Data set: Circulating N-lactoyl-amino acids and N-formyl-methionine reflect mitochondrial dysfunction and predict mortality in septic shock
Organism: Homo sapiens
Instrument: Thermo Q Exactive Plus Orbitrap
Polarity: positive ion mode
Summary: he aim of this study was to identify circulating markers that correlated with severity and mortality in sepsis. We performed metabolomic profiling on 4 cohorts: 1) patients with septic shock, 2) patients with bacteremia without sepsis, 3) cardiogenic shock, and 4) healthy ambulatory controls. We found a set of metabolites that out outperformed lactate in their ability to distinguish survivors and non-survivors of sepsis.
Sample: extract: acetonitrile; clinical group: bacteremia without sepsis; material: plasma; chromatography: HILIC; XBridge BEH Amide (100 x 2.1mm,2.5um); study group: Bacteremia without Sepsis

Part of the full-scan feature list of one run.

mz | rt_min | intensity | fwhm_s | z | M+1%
414.743 | 5.63 | 2.6e5 | 6 | - | -
210.122 | 5.63 | 2.6e5 | 5 | - | -
294.095 | 5.63 | 2.4e5 | 5 | - | -
370.754 | 5.63 | 2.2e5 | 6 | - | -
576.699 | 5.63 | 2.0e5 | 5 | - | -
478.742 | 5.63 | 1.3e5 | 5 | - | -
438.788 | 5.63 | 1.2e5 | 6 | - | -
205.086 | 5.63 | 1.0e5 | 7 | - | -
514.699 | 5.63 | 1.0e5 | 5 | - | -
152.037 | 5.63 | 9.0e4 | 6 | - | -
175.108 | 5.65 | 9.8e5 | 5 | - | -
370.230 | 5.65 | 9.2e5 | 5 | 1 | 16
379.286 | 5.65 | 7.2e5 | 5 | - | -
246.237 | 5.65 | 6.9e5 | 5 | - | -
237.181 | 5.65 | 5.9e5 | 5 | - | -
197.975 | 5.65 | 3.5e5 | 5 | - | -
144.066 | 5.65 | 6.2e4 | 7 | - | -
163.110 | 5.67 | 1.1e6 | 5 | - | -
103.039 | 5.67 | 5.8e5 | 5 | - | -
355.012 | 5.67 | 5.4e5 | 5 | - | -
111.148 | 5.67 | 5.2e5 | 6 | - | -
361.173 | 5.67 | 4.2e5 | 5 | - | -
333.889 | 5.67 | 2.3e5 | 6 | - | -
124.087 | 5.67 | 2.0e5 | 8 | - | -
146.081 | 5.67 | 1.0e5 | 10 | - | -
81.045 | 5.67 | 6.6e4 | 7 | - | -
229.155 | 5.69 | 3.3e5 | 6 | - | -
84.044 | 5.69 | 1.7e5 | 9 | - | -
194.117 | 5.69 | 1.7e5 | 6 | - | -
83.060 | 5.71 | 9.1e5 | 6 | - | -
274.910 | 5.71 | 8.3e5 | 6 | - | -
98.058 | 5.71 | 6.7e5 | 3 | - | -
220.941 | 5.71 | 3.6e5 | 4 | - | -
84.081 | 5.71 | 2.7e5 | 9 | - | -
88.076 | 5.71 | 1.7e5 | 6 | - | -
140.047 | 5.73 | 1.1e6 | 7 | - | -
554.943 | 5.73 | 1.1e6 | 8 | - | -
291.127 | 5.73 | 9.7e5 | 6 | - | -
328.035 | 5.73 | 9.6e5 | 5 | - | -
636.945 | 5.73 | 9.3e5 | 8 | - | -
246.033 | 5.73 | 9.1e5 | 3 | - | -
282.071 | 5.73 | 7.9e5 | 5 | - | -
104.987 | 5.73 | 7.8e5 | 7 | - | -
104.985 | 5.73 | 7.1e5 | 16 | - | -
357.157 | 5.73 | 6.0e5 | 8 | - | -
348.100 | 5.73 | 4.4e5 | 7 | - | -
186.981 | 5.73 | 4.1e5 | 6 | - | -
202.006 | 5.75 | 1.0e6 | 6 | - | -
694.987 | 5.75 | 1.0e6 | 9 | - | -
134.019 | 5.75 | 9.2e5 | 7 | - | -
307.971 | 5.75 | 8.4e5 | 7 | - | -
575.977 | 5.75 | 8.0e5 | 9 | - | -
104.957 | 5.75 | 7.8e5 | 11 | - | -
546.955 | 5.75 | 7.6e5 | 9 | - | -
78.046 | 5.75 | 7.6e5 | 6 | - | -
778.033 | 5.75 | 7.1e5 | 6 | - | -
75.444 | 5.75 | 7.0e5 | 5 | - | -
473.983 | 5.75 | 6.9e5 | 6 | - | -
718.948 | 5.75 | 6.6e5 | 7 | - | -
637.989 | 5.75 | 6.4e5 | 6 | - | -
301.035 | 5.75 | 5.9e5 | 9 | - | -
389.973 | 5.75 | 5.6e5 | 5 | - | -
301.990 | 5.75 | 5.5e5 | 5 | - | -
156.042 | 5.75 | 4.4e5 | 9 | - | -
439.160 | 5.75 | 4.2e5 | 8 | - | -
430.103 | 5.75 | 3.8e5 | 14 | - | -
76.039 | 5.75 | 3.5e5 | 7 | - | -
558.936 | 5.75 | 3.4e5 | 8 | - | -
776.027 | 5.75 | 2.9e5 | 8 | - | -
492.041 | 5.75 | 2.8e5 | 5 | - | -
555.986 | 5.77 | 9.8e5 | 5 | - | -
612.021 | 5.77 | 8.2e5 | 5 | - | -
241.998 | 5.77 | 7.8e5 | 6 | - | -
576.499 | 5.77 | 6.6e5 | 6 | - | -
679.515 | 5.77 | 5.6e5 | 8 | - | -
657.979 | 5.77 | 5.4e5 | 8 | - | -
553.980 | 5.77 | 5.1e5 | 6 | - | -
588.479 | 5.77 | 4.8e5 | 6 | - | -
298.025 | 5.77 | 4.6e5 | 7 | - | -
719.990 | 5.77 | 4.6e5 | 5 | - | -
547.477 | 5.77 | 4.6e5 | 6 | - | -
186.909 | 5.77 | 3.8e5 | 20 | - | -
534.494 | 5.77 | 3.8e5 | 5 | - | -
244.954 | 5.77 | 3.5e5 | 16 | - | -
670.483 | 5.77 | 2.8e5 | 5 | - | -
940.995 | 5.77 | 2.4e5 | 7 | - | -
351.993 | 5.77 | 2.1e5 | 16 | - | -
336.986 | 5.79 | 7.5e5 | 34 | - | -
800.950 | 5.79 | 5.3e5 | 7 | - | -
792.964 | 5.79 | 4.8e5 | 9 | - | -
575.494 | 5.79 | 4.1e5 | 5 | - | -
739.982 | 5.79 | 4.0e5 | 8 | - | -
582.995 | 5.79 | 4.0e5 | 14 | - | -
722.942 | 5.79 | 3.9e5 | 9 | - | -
699.504 | 5.79 | 3.8e5 | 6 | - | -
87.218 | 5.79 | 3.7e5 | 5 | - | -
351.030 | 5.79 | 3.5e5 | 16 | - | -
135.003 | 5.79 | 3.1e5 | 8 | - | -
838.963 | 5.79 | 2.6e5 | 13 | - | -
444.985 | 5.79 | 2.3e5 | 13 | - | -
75.444 | 5.81 | 1.1e6 | 9 | - | -
638.012 | 5.81 | 1.1e6 | 10 | 2 | 43
351.024 | 5.81 | 9.8e5 | 33 | - | -
228.022 | 5.81 | 9.2e5 | 34 | - | -
568.992 | 5.81 | 8.8e5 | 10 | - | -
937.003 | 5.81 | 8.3e5 | 9 | 2 | 71
867.482 | 5.81 | 8.1e5 | 8 | - | -
432.974 | 5.81 | 8.0e5 | 16 | - | -
814.500 | 5.81 | 7.7e5 | 8 | - | -
433.036 | 5.81 | 7.5e5 | 31 | - | -
527.991 | 5.81 | 7.2e5 | 9 | 2 | 37
855.502 | 5.81 | 7.2e5 | 8 | 2 | 54
960.964 | 5.81 | 7.0e5 | 15 | 2 | 63
172.980 | 5.81 | 5.9e5 | 34 | - | -
884.021 | 5.81 | 5.9e5 | 9 | 2 | 67
989.985 | 5.81 | 5.7e5 | 7 | - | -
698.981 | 5.81 | 5.0e5 | 8 | - | -
908.483 | 5.81 | 4.9e5 | 8 | 2 | 71
704.980 | 5.81 | 4.9e5 | 8 | - | -
751.963 | 5.81 | 4.8e5 | 9 | - | -
761.518 | 5.81 | 4.6e5 | 7 | - | -
786.985 | 5.81 | 4.1e5 | 7 | - | -
93.667 | 5.81 | 3.4e5 | 6 | - | -
756.959 | 5.81 | 3.3e5 | 8 | - | -
949.484 | 5.81 | 3.2e5 | 16 | - | -
874.968 | 5.81 | 2.9e5 | 7 | - | -
862.986 | 5.81 | 2.9e5 | 6 | - | -
664.997 | 5.81 | 2.7e5 | 14 | - | -
96.329 | 5.81 | 2.3e5 | 6 | - | -
919.963 | 5.83 | 1.1e6 | 9 | - | -
896.003 | 5.83 | 1.0e6 | 8 | 2 | 60
773.499 | 5.83 | 9.7e5 | 10 | - | -
500.992 | 5.83 | 6.0e5 | 22 | - | -
78.107 | 5.83 | 5.6e5 | 8 | - | -
84.556 | 5.83 | 5.3e5 | 10 | - | -
843.521 | 5.83 | 4.1e5 | 8 | - | -
966.023 | 5.83 | 4.1e5 | 15 | - | -
350.972 | 5.83 | 4.0e5 | 8 | - | -
598.991 | 5.83 | 2.4e5 | 5 | - | -
108.249 | 5.83 | 2.4e5 | 7 | - | -
720.016 | 5.85 | 1.1e6 | 9 | - | -
365.105 | 5.85 | 1.0e6 | 6 | - | -
785.480 | 5.85 | 8.6e5 | 9 | - | -
418.989 | 5.85 | 8.2e5 | 13 | - | -
669.960 | 5.85 | 5.3e5 | 8 | - | -
920.464 | 5.85 | 5.1e5 | 15 | - | -
432.981 | 5.85 | 5.1e5 | 9 | - | -
978.005 | 5.85 | 4.9e5 | 7 | - | -
268.948 | 5.85 | 4.5e5 | 28 | - | -
720.516 | 5.85 | 4.3e5 | 10 | - | -
269.061 | 5.85 | 3.3e5 | 11 | - | -
186.966 | 5.85 | 3.2e5 | 31 | - | -
556.008 | 5.85 | 2.8e5 | 6 | - | -
169.980 | 5.85 | 2.3e5 | 30 | - | -
229.155 | 5.86 | 9.6e5 | 6 | - | -
251.137 | 5.86 | 6.2e5 | 6 | - | -
104.980 | 5.86 | 5.5e5 | 20 | - | -
269.045 | 5.86 | 4.0e5 | 9 | - | -
269.035 | 5.86 | 3.5e5 | 7 | - | -
847.065 | 5.88 | 8.4e5 | 6 | - | -
90.977 | 5.88 | 6.7e5 | 34 | - | -
693.017 | 5.88 | 5.5e5 | 5 | - | -
272.006 | 5.88 | 4.0e5 | 31 | - | -
566.975 | 5.88 | 3.8e5 | 5 | - | -
880.985 | 5.88 | 3.0e5 | 5 | - | -
707.020 | 5.90 | 1.1e6 | 5 | - | -
543.014 | 5.90 | 1.1e6 | 5 | - | -
570.012 | 5.90 | 1.1e6 | 6 | - | -
540.992 | 5.90 | 8.3e5 | 5 | - | -
789.022 | 5.90 | 8.2e5 | 5 | - | -
652.015 | 5.90 | 8.2e5 | 5 | - | -
529.011 | 5.90 | 8.1e5 | 6 | - | -
611.014 | 5.90 | 8.0e5 | 6 | 2 | 43
605.100 | 5.90 | 7.5e5 | 3 | - | -
207.014 | 5.90 | 7.3e5 | 6 | - | -
622.997 | 5.90 | 7.1e5 | 3 | - | -
581.993 | 5.90 | 6.6e5 | 5 | - | -
663.996 | 5.90 | 6.6e5 | 5 | - | -
734.019 | 5.90 | 6.2e5 | 5 | - | -
499.989 | 5.90 | 5.6e5 | 6 | - | -
459.031 | 5.90 | 5.6e5 | 5 | - | -
929.067 | 5.90 | 5.4e5 | 5 | - | -
745.999 | 5.90 | 4.9e5 | 7 | - | -
253.015 | 5.90 | 4.8e5 | 5 | - | -
593.973 | 5.90 | 4.5e5 | 6 | - | -
371.020 | 5.90 | 4.4e5 | 6 | - | -
634.975 | 5.90 | 4.3e5 | 5 | - | -
675.977 | 5.90 | 4.0e5 | 6 | - | -
488.009 | 5.90 | 3.8e5 | 5 | - | -
552.971 | 5.90 | 3.6e5 | 6 | - | -
400.990 | 5.90 | 3.5e5 | 5 | - | -
570.513 | 5.90 | 3.3e5 | 5 | - | -
511.970 | 5.90 | 3.1e5 | 8 | - | -
722.037 | 5.90 | 2.3e5 | 7 | - | -
110.071 | 5.92 | 3.6e5 | 13 | - | -
282.044 | 5.94 | 8.8e5 | 11 | - | -
135.003 | 5.94 | 2.3e5 | 22 | - | -
481.036 | 5.96 | 7.6e5 | 7 | - | -
364.047 | 5.96 | 7.0e5 | 9 | - | -
478.026 | 5.96 | 5.7e5 | 5 | - | -
528.053 | 5.96 | 4.2e5 | 9 | - | -
446.050 | 5.96 | 3.3e5 | 9 | - | -
587.000 | 5.96 | 2.9e5 | 6 | - | -
610.056 | 5.96 | 2.7e5 | 14 | - | -
187.013 | 5.96 | 2.3e5 | 25 | - | -
399.033 | 5.98 | 1.0e6 | 6 | - | -
232.017 | 5.98 | 9.5e5 | 7 | - | -
106.050 | 5.98 | 8.2e5 | 6 | - | -
104.956 | 5.98 | 7.6e5 | 18 | - | -
340.991 | 5.98 | 7.5e5 | 6 | - | -
396.023 | 5.98 | 6.9e5 | 6 | - | -
257.009 | 5.98 | 6.4e5 | 7 | - | -
563.039 | 5.98 | 6.3e5 | 8 | - | -
337.981 | 5.98 | 5.5e5 | 6 | - | -
422.994 | 5.98 | 4.7e5 | 7 | - | -
645.041 | 5.98 | 3.9e5 | 6 | - | -
419.984 | 5.98 | 3.5e5 | 6 | - | -
504.997 | 5.98 | 3.1e5 | 6 | - | -
669.004 | 5.98 | 2.5e5 | 5 | - | -
162.002 | 5.98 | 2.4e5 | 6 | - | -
104.920 | 5.98 | 1.8e5 | 29 | - | -
128.948 | 6.00 | 9.1e5 | 20 | - | -
560.029 | 6.00 | 4.3e5 | 7 | - | -
105.005 | 6.00 | 4.0e5 | 20 | - | -
281.009 | 6.00 | 3.7e5 | 7 | - | -
505.037 | 6.00 | 3.4e5 | 6 | - | -
364.992 | 6.00 | 2.6e5 | 5 | - | -
341.031 | 6.02 | 1.0e6 | 7 | - | -
250.103 | 6.02 | 9.5e5 | 5 | - | -
133.061 | 6.02 | 8.4e5 | 7 | - | -
259.028 | 6.02 | 8.4e5 | 7 | - | -
296.066 | 6.02 | 7.6e5 | 5 | - | -
423.033 | 6.02 | 5.3e5 | 7 | - | -
75.444 | 6.02 | 4.0e5 | 6 | - | -
128.947 | 6.02 | 3.4e5 | 25 | - | -
587.040 | 6.02 | 2.9e5 | 7 | - | -
128.962 | 6.02 | 2.5e5 | 20 | - | -
304.026 | 6.02 | 1.8e5 | 9 | - | -
669.043 | 6.02 | 1.5e5 | 5 | - | -
147.022 | 6.04 | 7.8e5 | 34 | - | -
903.424 | 6.04 | 3.5e5 | 18 | - | -
844.880 | 6.04 | 2.8e5 | 8 | - | -
78.107 | 6.04 | 2.8e5 | 8 | - | -
756.959 | 6.04 | 2.1e5 | 9 | - | -
217.082 | 6.06 | 1.1e6 | 5 | - | -
239.064 | 6.06 | 1.0e6 | 5 | - | -
586.891 | 6.06 | 8.7e5 | 20 | - | -
984.926 | 6.06 | 4.4e5 | 18 | - | -
873.901 | 6.06 | 4.3e5 | 15 | - | -
616.414 | 6.06 | 3.7e5 | 15 | - | -
106.972 | 6.06 | 3.6e5 | 21 | - | -
269.031 | 6.06 | 2.6e5 | 14 | - | -
457.467 | 6.06 | 2.6e5 | 9 | - | -
360.946 | 6.06 | 2.1e5 | 16 | - | -
510.936 | 6.06 | 1.6e5 | 10 | - | -
274.911 | 6.07 | 1.0e6 | 9 | - | -
697.915 | 6.07 | 8.7e5 | 18 | - | -
820.920 | 6.07 | 8.4e5 | 17 | - | -
728.915 | 6.07 | 7.0e5 | 18 | - | -
460.924 | 6.07 | 6.4e5 | 18 | - | -
646.913 | 6.07 | 6.3e5 | 20 | - | -
627.892 | 6.07 | 5.9e5 | 14 | - | -
624.930 | 6.07 | 4.8e5 | 18 | - | -
545.889 | 6.07 | 4.7e5 | 10 | - | -
356.913 | 6.07 | 4.3e5 | 13 | - | -
564.909 | 6.07 | 4.0e5 | 20 | - | -
140.068 | 6.07 | 4.0e5 | 15 | - | -
399.927 | 6.07 | 3.6e5 | 14 | - | -
592.954 | 6.07 | 3.3e5 | 17 | - | -
481.429 | 6.07 | 3.2e5 | 24 | - | -
510.952 | 6.07 | 2.9e5 | 16 | - | -
856.861 | 6.07 | 2.9e5 | 8 | - | -
680.875 | 6.07 | 2.7e5 | 5 | - | -
575.412 | 6.07 | 2.6e5 | 15 | - | -
639.873 | 6.07 | 2.5e5 | 7 | - | -
648.891 | 6.07 | 2.5e5 | 15 | - | -
915.403 | 6.07 | 2.2e5 | 14 | - | -
706.073 | 6.07 | 1.9e5 | 6 | - | -
493.409 | 6.07 | 1.6e5 | 15 | - | -
533.909 | 6.09 | 1.1e6 | 18 | - | -
296.060 | 6.09 | 1.1e6 | 6 | - | -
615.912 | 6.09 | 1.1e6 | 9 | - | -
492.907 | 6.09 | 9.6e5 | 18 | - | -
504.888 | 6.09 | 8.1e5 | 9 | - | -
296.009 | 6.09 | 7.6e5 | 5 | - | -
253.999 | 6.09 | 6.6e5 | 5 | - | -
294.939 | 6.09 | 6.4e5 | 22 | - | -
542.069 | 6.09 | 5.1e5 | 6 | - | -
624.071 | 6.09 | 5.0e5 | 6 | - | -
378.921 | 6.09 | 4.3e5 | 20 | - | -
318.900 | 6.09 | 4.2e5 | 13 | - | -
548.079 | 6.09 | 4.0e5 | 6 | - | -
967.886 | 6.09 | 3.4e5 | 10 | - | -
296.918 | 6.09 | 3.3e5 | 9 | - | -
463.886 | 6.09 | 3.1e5 | 5 | - | -
400.903 | 6.09 | 3.0e5 | 13 | - | -
651.853 | 6.09 | 2.9e5 | 6 | - | -
459.948 | 6.09 | 2.5e5 | 21 | - | -
557.870 | 6.09 | 2.4e5 | 6 | - | -
870.937 | 6.09 | 2.0e5 | 15 | - | -
302.070 | 6.11 | 1.1e6 | 5 | - | -
520.920 | 6.11 | 8.5e5 | 21 | - | -
709.895 | 6.11 | 5.4e5 | 17 | - | -
466.076 | 6.11 | 5.1e5 | 7 | - | -
460.065 | 6.11 | 4.9e5 | 7 | - | -
684.925 | 6.11 | 4.7e5 | 18 | - | -
128.960 | 6.11 | 4.6e5 | 34 | - | -
105.008 | 6.11 | 3.6e5 | 17 | - | -
598.872 | 6.11 | 3.5e5 | 9 | - | -
482.906 | 6.11 | 3.5e5 | 21 | - | -
721.877 | 6.11 | 3.4e5 | 7 | - | -
706.933 | 6.11 | 3.2e5 | 21 | - | -
255.986 | 6.11 | 2.9e5 | 30 | - | -
821.421 | 6.11 | 2.9e5 | 18 | - | -
278.944 | 6.11 | 2.7e5 | 33 | - | -
587.394 | 6.11 | 1.7e5 | 10 | - | -
518.966 | 6.13 | 1.1e6 | 33 | - | -
128.958 | 6.13 | 1.1e6 | 28 | - | -
668.894 | 6.13 | 1.0e6 | 20 | - | -
87.977 | 6.13 | 8.2e5 | 36 | - | -
104.957 | 6.13 | 6.5e5 | 18 | - | -
182.115 | 6.13 | 6.3e5 | 5 | - | -
264.119 | 6.13 | 6.1e5 | 5 | - | -
809.441 | 6.13 | 5.8e5 | 16 | - | -
542.927 | 6.13 | 5.4e5 | 20 | - | -
563.432 | 6.13 | 5.3e5 | 17 | - | -
810.917 | 6.13 | 5.1e5 | 18 | - | -
996.906 | 6.13 | 4.0e5 | 13 | - | -
186.911 | 6.13 | 3.4e5 | 14 | - | -
944.425 | 6.13 | 3.1e5 | 22 | - | -
692.854 | 6.13 | 2.8e5 | 7 | - | -
762.878 | 6.13 | 2.8e5 | 11 | - | -
874.403 | 6.13 | 2.7e5 | 14 | - | -
534.410 | 6.13 | 2.5e5 | 14 | - | -
774.859 | 6.13 | 2.4e5 | 11 | - | -
308.990 | 6.13 | 2.3e5 | 23 | - | -
128.970 | 6.13 | 1.9e5 | 20 | - | -
377.946 | 6.13 | 1.8e5 | 13 | - | -
190.003 | 6.13 | 1.7e5 | 7 | - | -
376.967 | 6.15 | 7.4e5 | 33 | - | -
943.925 | 6.15 | 6.5e5 | 17 | - | -
955.904 | 6.15 | 4.5e5 | 14 | - | -
950.961 | 6.15 | 4.3e5 | 10 | - | -
292.977 | 6.15 | 3.9e5 | 21 | - | -
187.083 | 6.15 | 3.7e5 | 22 | - | -
657.415 | 6.15 | 3.0e5 | 18 | - | -
469.936 | 6.15 | 2.4e5 | 16 | - | -
105.042 | 6.15 | 2.4e5 | 28 | - | -
985.428 | 6.15 | 1.8e5 | 16 | - | -
75.444 | 6.17 | 8.3e5 | 6 | - | -
105.029 | 6.17 | 7.8e5 | 22 | - | -
439.926 | 6.17 | 5.8e5 | 18 | - | -
104.980 | 6.17 | 5.7e5 | 13 | - | -
269.149 | 6.17 | 5.4e5 | 15 | - | -
469.448 | 6.17 | 4.8e5 | 17 | - | -
732.999 | 6.17 | 4.5e5 | 6 | - | -
891.444 | 6.17 | 4.2e5 | 17 | 2 | 93
850.442 | 6.17 | 3.9e5 | 23 | - | -
451.906 | 6.17 | 3.8e5 | 15 | - | -
444.985 | 6.17 | 2.4e5 | 14 | - | -
952.942 | 6.17 | 2.1e5 | 16 | - | -
178.009 | 6.17 | 1.8e5 | 8 | - | -
674.456 | 6.19 | 1.1e6 | 9 | 2 | 51
797.460 | 6.19 | 7.8e5 | 9 | 2 | 57
814.501 | 6.19 | 7.2e5 | 9 | - | -
742.968 | 6.19 | 5.8e5 | 17 | - | -
920.465 | 6.19 | 5.4e5 | 9 | - | -
949.484 | 6.19 | 4.9e5 | 7 | 2 | 165
522.430 | 6.19 | 4.8e5 | 22 | - | -
745.624 | 6.19 | 2.4e5 | 32 | - | -
73.551 | 6.19 | 1.4e5 | 5 | - | -
878.962 | 6.21 | 1.1e6 | 10 | 2 | 54
732.498 | 6.21 | 1.1e6 | 8 | - | -
592.452 | 6.21 | 1.1e6 | 17 | - | -
756.459 | 6.21 | 9.9e5 | 9 | - | -
638.012 | 6.21 | 9.2e5 | 7 | 2 | 48
130.958 | 6.21 | 9.0e5 | 36 | - | -
773.500 | 6.21 | 8.3e5 | 7 | 2 | 52
486.489 | 6.21 | 8.0e5 | 7 | - | -
785.480 | 6.21 | 7.8e5 | 8 | - | -
268.975 | 6.21 | 7.6e5 | 33 | - | -
78.107 | 6.21 | 7.0e5 | 8 | - | -
896.002 | 6.21 | 6.9e5 | 8 | 2 | 72
645.435 | 6.21 | 6.4e5 | 7 | 2 | 118
686.436 | 6.21 | 6.1e5 | 17 | - | -
884.022 | 6.21 | 5.8e5 | 8 | - | -
84.556 | 6.21 | 5.6e5 | 6 | - | -
87.218 | 6.21 | 4.8e5 | 5 | - | -
427.945 | 6.21 | 4.7e5 | 7 | - | -
720.517 | 6.21 | 4.5e5 | 7 | - | -
978.004 | 6.21 | 4.3e5 | 6 | - | -
739.418 | 6.21 | 4.3e5 | 17 | - | -
761.518 | 6.21 | 4.0e5 | 6 | - | -
679.516 | 6.21 | 3.9e5 | 6 | - | -
868.958 | 6.21 | 3.8e5 | 20 | - | -
555.000 | 6.21 | 3.7e5 | 8 | - | -
93.667 | 6.21 | 3.3e5 | 5 | - | -
518.015 | 6.21 | 3.0e5 | 8 | - | -
824.970 | 6.21 | 2.7e5 | 28 | - | -
884.522 | 6.21 | 2.7e5 | 6 | - | -
